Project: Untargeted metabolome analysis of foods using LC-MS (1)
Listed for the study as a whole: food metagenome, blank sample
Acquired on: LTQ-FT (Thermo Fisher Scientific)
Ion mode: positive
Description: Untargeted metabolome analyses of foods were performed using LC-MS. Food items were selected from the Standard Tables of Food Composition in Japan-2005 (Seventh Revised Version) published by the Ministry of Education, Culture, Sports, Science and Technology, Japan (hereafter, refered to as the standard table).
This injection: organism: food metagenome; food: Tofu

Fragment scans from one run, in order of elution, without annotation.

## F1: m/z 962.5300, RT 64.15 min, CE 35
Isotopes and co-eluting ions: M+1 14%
933.7605 30
618.9195 28
618.2527 77
600.2178 95
584.2673 61
583.5490 40
582.3800 36
523.1438 22
424.7905 100
331.1452 31

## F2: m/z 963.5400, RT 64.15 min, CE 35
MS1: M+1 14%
829.7654 6
829.0389 4
660.1425 35
617.3584 13
601.2933 8
541.1381 17
507.1481 100
502.0186 17
489.2855 6
442.2699 20
423.2558 16
417.1287 23
415.3821 9
406.3154 7
331.1034 36
298.9802 16

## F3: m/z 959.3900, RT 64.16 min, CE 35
797.1097 63
724.0303 100
599.2256 25
581.7950 24
441.4748 45

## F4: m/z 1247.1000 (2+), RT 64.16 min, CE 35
1997.7719 17
1992.4016 22
1991.2483 30
1984.3856 30
1980.2924 4
1979.6750 44
1975.5939 5
1974.8002 47
1973.1422 100
1971.5472 24
1968.9899 7
1963.8674 9
1960.1350 21
1958.7351 4
1952.5500 16
1924.6102 4
1922.0599 17
1920.2820 3
1904.2932 16
1902.2253 4
1886.9728 6
1882.6349 3
1881.9705 6
1845.3923 10
1828.0922 4
745.7072 3

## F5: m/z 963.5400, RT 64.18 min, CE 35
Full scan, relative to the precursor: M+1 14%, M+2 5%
801.2855 16
603.2949 20
601.0703 40
523.6470 86
507.0216 79
444.9030 39
444.1478 18
443.0630 78
427.0598 47
347.2570 100
331.3015 82

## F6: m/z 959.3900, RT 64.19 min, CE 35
900.8808 25
899.2819 100
838.2379 43
616.7513 38

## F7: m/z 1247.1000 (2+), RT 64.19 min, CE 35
1998.9220 18
1997.0990 17
1994.9857 11
1992.8689 3
1986.2335 3
1978.6698 4
1975.2596 100
1969.8060 8
1969.1061 30
1968.1541 19
1959.3624 6
1958.2084 7
1957.1520 3
1955.1149 10
1943.1544 3
1937.1010 8
1908.5028 19
1902.1696 36
1880.8387 6
1873.9617 22
1837.5432 3
1809.5344 22

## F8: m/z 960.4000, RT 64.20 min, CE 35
798.2733 30
797.2051 21
636.0566 7
635.1340 8
618.1293 34
617.1513 37
616.4643 5
600.3011 100
599.3005 93
582.4373 19
581.3676 19
500.8510 4
442.3726 34
441.3033 46
424.3763 23
423.3542 33
406.4883 5
405.3032 4
338.9984 3

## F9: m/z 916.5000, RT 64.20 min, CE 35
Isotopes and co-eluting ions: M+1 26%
864.4296 67
375.4514 100

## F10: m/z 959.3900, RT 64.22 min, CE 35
797.2433 16
746.1672 12
617.1038 30
599.3739 100
581.5000 32
501.2169 8
493.7608 7
459.1576 47
441.4628 50
372.1387 4
361.2785 5
326.6591 9
320.8032 9

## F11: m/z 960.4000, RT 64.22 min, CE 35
797.1689 29
783.0983 3
635.1999 9
617.0784 40
616.3746 4
599.2702 100
581.3602 20
501.0386 3
458.9624 3
441.3275 43
423.3524 30
405.4044 5

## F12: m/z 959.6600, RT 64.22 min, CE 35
797.2772 30
796.6453 4
635.2297 4
634.5983 4
617.0580 35
616.3996 5
599.2430 100
581.4355 22
441.3453 42
423.3923 31
405.3915 6

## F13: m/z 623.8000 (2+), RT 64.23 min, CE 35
566.4504 100
547.0486 71
464.3004 43
217.2145 83

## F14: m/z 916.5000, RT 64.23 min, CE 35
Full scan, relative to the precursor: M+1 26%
658.9938 100

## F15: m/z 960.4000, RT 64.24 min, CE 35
797.1601 29
634.9651 10
617.0374 37
616.3541 5
599.2671 100
581.4175 19
500.8281 3
441.2589 43
423.3469 28
405.3329 4

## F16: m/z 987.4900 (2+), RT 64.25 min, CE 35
1967.1003 14
1962.7950 6
1960.1198 24
1956.6379 9
1953.9319 20
1948.8879 22
1945.9884 12
1944.0104 5
1938.4606 20
1933.9171 8
1928.8406 5
1924.2023 7
1919.1989 14
1867.3757 8
1858.0111 56
1809.5746 100
1785.7704 6
1631.2286 5
1014.3689 86
1013.3419 95
996.3387 20
995.4198 7
960.0818 63
959.1511 69
852.2434 5
851.3959 5
798.1995 8
797.4053 6
757.2549 7
689.1243 11
635.4600 11
618.2432 13
617.1986 5
599.2456 6
554.8033 9
338.6965 5

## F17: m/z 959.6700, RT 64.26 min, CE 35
797.1448 31
635.0802 9
617.0003 35
599.3311 100
581.3400 22
501.0150 5
441.3148 51
423.4547 29
405.3694 5

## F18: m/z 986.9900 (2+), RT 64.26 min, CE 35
1971.4271 67
1969.0826 4
1959.2001 12
1953.8542 20
1924.6488 12
1914.8171 4
1906.8289 15
1905.4952 5
1900.7875 4
1896.1031 15
1880.4022 19
1877.4750 6
1824.9758 5
1647.7128 9
1013.3708 100
1012.4600 22
995.3168 12
960.2119 13
959.1719 76
851.6431 4
824.4075 7
797.3585 12
689.5286 9
636.3778 3
635.0628 4
617.4508 4
616.6862 5
599.1637 9
423.5502 4

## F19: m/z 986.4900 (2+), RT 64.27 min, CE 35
1970.0406 31
1966.7675 16
1962.4071 7
1961.0243 4
1959.9207 65
1958.5554 16
1953.6815 15
1951.4392 11
1949.5608 3
1946.9807 27
1936.4524 100
1934.9528 7
1927.2333 6
1909.0076 4
1896.1208 3
1859.0189 5
1826.8845 5
1298.4852 4
1013.5436 6
1012.4030 18
1011.3781 8
994.2548 6
960.2070 4
959.2664 18
904.8447 4
881.8971 3
617.4005 4
509.1603 3
465.3222 4

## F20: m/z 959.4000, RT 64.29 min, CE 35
927.9425 100
899.8498 99
766.9139 27
729.3916 15
599.2276 32
485.2680 16
443.4244 63
441.3096 31
425.3580 15

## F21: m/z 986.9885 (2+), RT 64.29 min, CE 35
1970.6718 59
1967.0266 12
1960.4774 5
1955.3456 22
1954.5468 52
1949.6952 20
1945.1075 9
1927.9806 14
1924.4529 18
1921.7859 9
1919.5413 26
1916.9423 33
1914.8617 16
1895.9491 17
1883.6893 5
1188.1633 21
1014.2825 62
1013.2524 100
996.2844 18
995.4711 7
994.8331 6
960.0703 54
958.9746 61
943.7820 10
852.4565 5
851.5066 5
824.8077 10
798.3263 7
797.2853 6
758.1056 5
689.3403 11
674.0258 6
670.4819 5
617.9083 20
617.0173 5
599.2495 6

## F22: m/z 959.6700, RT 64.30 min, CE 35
797.1996 31
635.0606 9
620.9683 4
616.9880 36
599.2652 100
581.4653 17
458.6813 4
441.4232 41
440.7357 4
423.3160 35
338.8953 3

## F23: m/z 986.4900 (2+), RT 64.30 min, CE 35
1970.1604 5
1942.1995 8
1933.6327 100
1929.7360 4
1891.8483 3
1801.0214 3
1012.4062 5
959.0391 6

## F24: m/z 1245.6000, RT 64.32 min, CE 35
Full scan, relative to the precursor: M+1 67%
837.5000 100
698.5587 95
674.3110 70

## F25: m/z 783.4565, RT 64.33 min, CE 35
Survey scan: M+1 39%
768.7005 35
765.0081 100
724.5630 22
677.3928 22
306.8955 28

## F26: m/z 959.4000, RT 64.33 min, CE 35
899.6167 100
794.7908 46
657.2585 98

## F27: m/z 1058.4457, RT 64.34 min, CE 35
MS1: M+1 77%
1040.0059 46
822.0878 58
387.3987 100

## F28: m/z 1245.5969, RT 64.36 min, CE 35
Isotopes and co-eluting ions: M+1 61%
657.9534 100

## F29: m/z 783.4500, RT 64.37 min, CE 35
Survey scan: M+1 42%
764.7834 100
632.6940 32
614.9525 29
553.0516 15

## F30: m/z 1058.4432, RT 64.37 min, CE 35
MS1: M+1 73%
1029.3363 69
1022.3026 43
997.7559 63
878.0377 75
821.5879 51
718.6765 38
714.6281 97
697.4642 100
504.5421 39

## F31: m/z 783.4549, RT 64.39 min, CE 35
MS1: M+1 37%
765.0771 21
726.0020 20
633.3807 29
615.2361 77
603.1709 24
440.9214 19
427.3351 100
426.1300 14

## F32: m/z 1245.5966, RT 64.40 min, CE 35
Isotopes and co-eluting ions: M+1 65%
1190.0018 77
466.7639 100

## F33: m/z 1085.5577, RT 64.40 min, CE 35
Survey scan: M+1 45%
1058.4822 55
999.2523 31
997.5217 87
980.9799 32
921.3051 66
691.1926 41
687.3007 100

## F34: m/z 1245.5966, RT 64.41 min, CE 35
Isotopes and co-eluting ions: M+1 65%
1148.3229 46
825.4053 100

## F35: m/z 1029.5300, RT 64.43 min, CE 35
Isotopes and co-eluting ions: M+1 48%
1020.4397 100

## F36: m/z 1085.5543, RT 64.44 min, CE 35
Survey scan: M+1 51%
1041.7522 57
999.1935 91
894.2594 65
853.0757 79
830.9070 100
519.8691 28

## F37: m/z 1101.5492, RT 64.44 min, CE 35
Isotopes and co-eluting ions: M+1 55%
981.1764 100
966.1553 99
454.8520 40

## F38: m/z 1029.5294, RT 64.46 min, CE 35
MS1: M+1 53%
824.4874 42
609.4985 100
428.2299 81

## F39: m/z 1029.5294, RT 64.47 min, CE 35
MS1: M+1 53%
1012.8784 100
769.3060 80

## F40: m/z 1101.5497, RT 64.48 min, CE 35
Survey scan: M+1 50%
999.2831 100
921.4635 35
820.2958 47
615.4415 22
456.9275 28
427.5144 32
408.7595 45
